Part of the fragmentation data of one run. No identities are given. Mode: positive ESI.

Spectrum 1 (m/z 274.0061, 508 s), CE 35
108.899[6] 123.024[10] 130.063[10] 134.106[8] 148.954[17] 164.137[3] 172.974[4] 182.114[8] 183.104[14] 183.863[13] 189.128[6] 201.128[4] 203.143[5] 204.893[13] 209.802[4] 213.060[5] 215.270[2] 217.106[13] 218.008[3] 224.058[3] 227.955[26] 229.143[2] 230.126[27] 231.034[16] 232.155[18] 233.058[100] 238.033[11] 239.985[4] 243.909[3] 246.124[8] 250.953[15] 255.134[31] 255.978[60] 257.066[10] 265.148[15]

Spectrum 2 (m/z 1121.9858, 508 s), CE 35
449.968[3] 540.101[1] 555.059[4] 564.063[1] 646.022[2] 666.171[7] 674.123[4] 675.919[2] 677.971[2] 745.889[4] 758.138[3] 766.046[4] 770.163[4] 778.183[15] 779.273[5] 790.357[3] 791.868[3] 865.483[3] 878.026[28] 879.294[9] 890.213[25] 891.144[6] 970.073[8] 975.926[7] 990.254[100] 991.308[9] 1008.946[5]

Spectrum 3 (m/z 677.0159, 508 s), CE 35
581.103[17] 590.077[29] 595.438[26] 597.747[15] 613.555[66] 623.801[15] 631.821[44] 633.843[14] 640.536[33] 645.025[22] 651.216[37] 664.414[100]

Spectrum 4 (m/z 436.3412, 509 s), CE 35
148.886[2] 149.992[3] 279.047[2] 283.276[2] 325.279[2] 338.089[1] 338.734[1] 363.734[3] 378.169[1] 378.837[2] 383.042[2] 391.036[53] 392.086[100] 395.140[5] 396.010[3] 406.207[5] 412.037[1] 414.662[1] 417.211[4] 419.185[6] 420.331[2] 422.905[1]

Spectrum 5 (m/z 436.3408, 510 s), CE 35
149.096[2] 168.018[1] 260.206[1] 278.904[1] 322.973[1] 378.117[1] 381.002[2] 391.052[29] 392.029[100] 394.678[3] 396.126[6] 409.200[2] 418.882[5] 419.706[3] 428.251[10]

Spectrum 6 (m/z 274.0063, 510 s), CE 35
84.044[5] 90.927[5] 130.166[9] 146.115[9] 146.994[5] 153.023[6] 162.142[14] 171.131[3] 180.075[4] 184.066[33] 189.175[4] 189.987[3] 191.186[8] 203.938[7] 205.061[9] 209.827[3] 214.106[2] 216.248[6] 228.102[26] 229.150[6] 230.051[3] 231.259[21] 232.279[33] 233.046[71] 242.133[10] 243.143[8] 245.013[19] 246.037[32] 246.940[12] 256.184[100] 257.279[13]

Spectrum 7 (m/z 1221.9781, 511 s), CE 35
534.531[1] 646.137[4] 654.209[4] 655.058[2] 666.148[4] 674.902[2] 746.051[4] 754.896[2] 757.895[2] 766.276[2] 767.059[1] 778.272[7] 779.322[4] 858.248[4] 866.472[2] 867.206[2] 875.152[1] 878.211[11] 879.100[4] 890.033[9] 958.379[6] 970.241[2] 978.117[20] 979.121[5] 990.101[56] 991.193[2] 1070.400[6] 1090.179[100] 1118.531[1] 1162.111[3]

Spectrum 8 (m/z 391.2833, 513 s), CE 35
149.036[100] 150.044[47] 167.088[5] 167.983[16] 175.119[2] 224.129[2] 229.153[5] 230.086[2] 246.929[5] 260.790[4] 278.986[19] 280.037[23] 292.934[2] 319.088[5] 322.169[4] 328.362[2] 332.893[3] 334.741[5] 347.164[4] 348.096[5] 349.224[4] 350.336[15] 351.012[21] 355.055[3] 364.057[4] 366.862[5] 368.080[6] 369.123[3] 371.109[19] 373.651[15] 374.291[3] 375.245[3] 376.769[8] 378.173[6] 380.325[4] 382.910[22]

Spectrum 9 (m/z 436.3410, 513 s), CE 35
148.970[3] 261.777[2] 279.119[1] 288.685[1] 301.880[4] 308.304[3] 324.966[2] 339.355[1] 355.888[1] 363.242[7] 390.171[2] 391.028[43] 391.972[100] 392.970[3] 394.868[3] 395.976[7] 396.985[2] 408.922[1] 418.844[11] 419.469[7] 422.390[3] 428.114[3]

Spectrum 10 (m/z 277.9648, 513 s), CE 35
81.065[1] 121.039[1] 149.032[1] 161.175[1] 175.124[1] 191.170[2] 192.962[1] 196.161[1] 206.026[1] 212.002[2] 217.254[2] 219.071[2] 220.215[1] 221.204[2] 222.207[2] 231.070[7] 231.946[5] 235.228[100] 237.090[20] 248.198[1] 249.181[4] 249.953[3] 251.078[1] 253.767[1] 259.749[19]

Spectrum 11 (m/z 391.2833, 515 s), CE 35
149.056[100] 150.018[71] 165.004[1] 167.031[32] 168.059[12] 173.980[1] 182.081[2] 196.061[5] 222.220[2] 225.254[7] 246.167[7] 248.230[9] 257.184[7] 261.138[11] 261.796[4] 278.872[10] 280.027[13] 311.840[2] 315.172[3] 333.179[5] 333.816[8] 345.109[3] 346.275[2] 347.757[8] 348.685[2] 350.919[9] 356.079[4] 374.067[26] 375.088[9] 376.802[1] 379.275[6] 389.412[2]

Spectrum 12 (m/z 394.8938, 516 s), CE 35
125.165[8] 134.166[23] 149.007[29] 150.885[12] 263.204[8] 271.254[12] 278.033[35] 282.969[42] 293.071[76] 306.893[16] 307.889[11] 309.815[11] 310.933[25] 322.863[46] 337.196[23] 338.981[46] 347.721[14] 349.101[100] 349.874[14] 351.238[37] 351.860[25] 353.838[53] 367.069[41] 377.083[97] 377.911[25] 381.338[37] 386.030[13] 386.967[98]

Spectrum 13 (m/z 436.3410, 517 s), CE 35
148.986[4] 279.078[3] 351.315[1] 391.050[100] 395.097[1] 419.286[2] 423.490[1]

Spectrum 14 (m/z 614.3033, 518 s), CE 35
286.352[17] 300.006[10] 306.245[7] 373.387[14] 485.233[69] 486.069[12] 524.286[16] 541.709[6] 568.186[63] 569.783[18] 570.597[10] 573.444[21] 577.942[9] 578.601[9] 591.680[41] 595.885[100] 597.010[51]

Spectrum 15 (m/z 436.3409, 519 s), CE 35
149.049[4] 166.962[1] 278.954[3] 305.997[1] 308.084[1] 390.965[100] 391.684[3] 394.995[2] 415.252[2] 417.810[2] 426.990[1]

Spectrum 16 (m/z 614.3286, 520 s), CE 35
286.922[35] 517.876[33] 586.856[48] 591.091[100] 593.852[13]

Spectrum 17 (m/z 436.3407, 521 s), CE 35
149.055[1] 260.712[1] 344.413[2] 390.452[14] 391.150[100] 395.033[3] 408.300[1] 415.496[1] 417.847[1]

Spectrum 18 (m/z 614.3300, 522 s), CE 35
422.830[50] 503.718[44] 537.288[31] 549.851[40] 555.147[14] 557.941[41] 560.797[44] 567.759[47] 568.713[40] 572.607[60] 596.008[100] 596.883[93] 599.595[45] 604.775[34] 606.164[49]

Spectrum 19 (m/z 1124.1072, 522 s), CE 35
322.302[19] 547.260[38] 766.139[34] 766.907[14] 778.975[30] 853.870[23] 871.889[24] 880.206[58] 971.223[32] 991.143[48] 992.966[100] 1078.603[26]

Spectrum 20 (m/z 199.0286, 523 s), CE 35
66.949[8] 69.023[27] 70.992[5] 72.044[12] 79.008[13] 80.976[25] 81.901[3] 83.035[49] 83.961[5] 84.916[3] 86.044[10] 93.022[23] 95.073[23] 96.081[4] 97.060[47] 98.088[8] 99.091[3] 99.984[18] 106.973[37] 108.990[4] 109.995[4] 111.049[31] 114.058[15] 120.994[22] 122.072[5] 123.945[4] 125.074[6] 128.106[14] 135.127[6] 136.988[3] 138.175[3] 142.168[5] 156.119[11] 157.934[100] 163.170[10] 181.158[15]

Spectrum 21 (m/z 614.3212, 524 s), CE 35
482.012[24] 521.690[16] 567.882[75] 571.891[49] 572.878[15] 584.065[20] 590.390[59] 600.562[100] 604.584[63] 605.527[26]

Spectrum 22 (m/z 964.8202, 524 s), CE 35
574.426[100] 831.192[88] 915.731[56] 941.777[52] 945.095[39]

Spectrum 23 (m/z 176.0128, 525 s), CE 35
105.096[2] 107.066[1] 120.068[2] 129.079[2] 130.073[12] 133.028[5] 134.157[6] 135.028[49] 136.895[4] 144.104[2] 148.011[11] 153.055[8] 155.129[4] 158.029[100] 160.048[2] 161.144[8] 172.830[1]

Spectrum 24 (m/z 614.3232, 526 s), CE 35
470.164[15] 509.078[21] 567.681[60] 578.829[27] 580.159[67] 582.168[13] 585.000[23] 591.749[17] 595.790[100] 596.702[18] 604.480[65] 607.228[70]

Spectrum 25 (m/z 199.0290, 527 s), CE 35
66.950[8] 69.006[31] 70.941[5] 72.041[11] 78.975[11] 81.028[27] 82.940[52] 84.027[7] 84.999[6] 86.052[11] 92.987[19] 95.059[25] 96.040[4] 96.979[50] 97.950[7] 100.065[12] 107.028[29] 107.979[3] 109.089[9] 109.960[3] 111.056[43] 114.003[16] 121.014[33] 121.968[4] 123.900[5] 125.065[11] 128.135[13] 135.128[5] 139.135[6] 142.103[3] 152.820[3] 157.997[100] 163.041[9] 164.157[3] 180.193[8] 181.057[19]

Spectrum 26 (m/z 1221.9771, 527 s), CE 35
443.116[1] 542.949[1] 666.189[4] 755.114[3] 758.187[1] 766.029[4] 778.024[15] 866.190[6] 870.025[2] 876.341[1] 878.152[15] 879.561[1] 890.366[18] 969.951[5] 978.211[28] 979.199[6] 990.177[59] 991.288[3] 1070.187[2] 1090.121[100] 1091.094[6] 1108.097[2] 1191.879[1] 1207.386[2]

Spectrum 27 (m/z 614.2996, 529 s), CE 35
428.461[27] 440.470[50] 507.445[20] 509.021[16] 515.444[89] 541.893[25] 550.407[18] 563.089[100] 578.938[34] 589.690[41] 590.709[67] 591.668[82] 595.784[35] 614.294[51]

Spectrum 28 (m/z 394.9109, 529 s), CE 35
134.062[7] 152.135[16] 214.943[5] 221.211[11] 263.312[7] 268.016[5] 283.222[28] 296.969[9] 306.050[9] 306.936[19] 334.017[23] 338.963[14] 349.037[38] 351.712[5] 354.261[16] 371.799[7] 377.251[100] 379.286[5] 382.713[25] 390.352[40]

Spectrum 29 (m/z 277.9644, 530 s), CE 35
203.060[1] 204.034[1] 217.040[1] 219.241[1] 221.972[1] 231.258[10] 231.928[4] 234.052[1] 235.261[100] 236.240[31] 237.051[17] 241.086[1] 249.855[3] 257.042[5] 258.953[17] 260.049[13]

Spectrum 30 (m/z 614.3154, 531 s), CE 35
355.888[12] 359.152[12] 464.313[8] 532.753[6] 534.639[8] 540.310[50] 567.889[100] 572.772[10] 575.956[14] 590.633[4] 595.998[29]

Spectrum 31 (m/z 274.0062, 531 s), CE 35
104.093[4] 105.998[5] 127.011[7] 130.100[14] 138.122[4] 140.980[5] 149.006[9] 151.114[11] 161.052[12] 186.932[5] 193.036[2] 197.140[3] 200.223[16] 203.115[16] 212.205[12] 213.004[4] 228.204[2] 229.925[21] 230.898[17] 232.202[21] 232.934[100] 238.172[16] 246.120[38] 251.057[7] 255.258[78] 256.131[63] 259.153[11]

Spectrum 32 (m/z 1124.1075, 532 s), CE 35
768.004[15] 880.311[20] 881.169[11] 972.120[20] 991.350[100] 992.036[56]

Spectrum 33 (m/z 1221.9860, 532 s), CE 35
442.187[3] 442.946[1] 540.979[1] 552.117[3] 554.265[1] 624.016[1] 658.044[1] 665.928[4] 765.997[7] 767.121[10] 778.219[17] 858.113[7] 866.062[7] 867.663[2] 878.155[34] 879.227[3] 886.056[3] 890.100[18] 958.453[8] 970.273[2] 978.069[18] 979.000[5] 990.150[73] 990.889[2] 1070.289[6] 1071.155[2] 1090.105[100] 1091.138[30] 1189.849[2]

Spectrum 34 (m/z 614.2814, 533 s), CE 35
419.927[25] 470.520[77] 496.491[20] 568.522[36] 572.758[15] 581.959[46] 586.833[49] 590.547[100] 593.496[79] 596.616[18]

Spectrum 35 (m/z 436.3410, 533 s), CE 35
148.971[2] 211.902[2] 217.151[1] 259.950[1] 261.201[1] 261.937[2] 273.239[2] 279.168[7] 291.302[2] 308.990[5] 364.145[7] 364.815[1] 366.787[2] 375.453[2] 383.689[1] 389.021[2] 391.032[37] 392.089[100] 393.035[1] 396.044[2] 403.327[1] 419.331[14] 428.252[12] 429.273[2] 430.167[1]

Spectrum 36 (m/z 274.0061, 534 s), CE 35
95.098[8] 121.997[11] 146.038[9] 149.155[3] 162.855[7] 174.868[3] 177.191[7] 185.125[17] 187.212[4] 191.086[7] 200.141[6] 214.225[16] 215.112[12] 215.842[11] 218.132[10] 219.010[10] 228.218[17] 230.104[13] 231.217[5] 233.236[100] 238.093[23] 244.094[5] 245.272[29] 246.162[11] 251.031[14] 255.263[54] 256.179[67] 258.968[3]

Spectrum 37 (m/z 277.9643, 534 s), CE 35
135.124[1] 165.045[1] 177.075[3] 179.071[2] 183.160[2] 195.196[2] 222.175[1] 231.235[3] 232.165[1] 235.167[100] 237.105[11] 241.995[2] 250.181[2] 265.824[2]

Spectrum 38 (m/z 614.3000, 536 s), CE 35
359.361[35] 362.240[14] 535.059[20] 544.519[32] 550.521[53] 556.649[17] 567.794[25] 576.281[9] 577.981[32] 586.527[9] 590.557[72] 593.416[49] 595.694[26] 597.485[100] 609.665[82]

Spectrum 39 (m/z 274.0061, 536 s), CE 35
91.016[4] 130.000[4] 135.181[4] 137.180[2] 145.142[6] 145.925[5] 159.171[3] 161.070[5] 162.120[3] 163.164[14] 165.855[7] 172.936[10] 191.824[4] 196.048[4] 198.973[8] 204.134[3] 220.265[16] 227.219[4] 228.114[15] 229.109[12] 231.114[5] 233.170[13] 238.006[6] 246.045[2] 251.013[26] 255.165[100] 256.178[52] 257.051[24] 259.014[19]

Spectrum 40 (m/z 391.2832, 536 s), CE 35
148.970[100] 150.021[69] 168.190[8] 227.188[2] 228.871[3] 260.783[10] 261.818[9] 268.121[4] 273.814[1] 279.027[9] 280.129[42] 284.234[1] 295.970[3] 329.284[3] 346.064[19] 346.985[5] 348.033[1] 350.064[1] 351.218[24] 352.106[6] 368.751[3] 374.021[3] 375.364[3]

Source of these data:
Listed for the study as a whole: Petroselinum crispum, blank sample
Mass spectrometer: LTQ-FT (Thermo Fisher Scientific)
Sample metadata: tissue: root; cultivar: Paramount; organism: Petroselinum crispum; treatment: cultivation shelf grown
Project: LC-MS analysis of parsley
Repository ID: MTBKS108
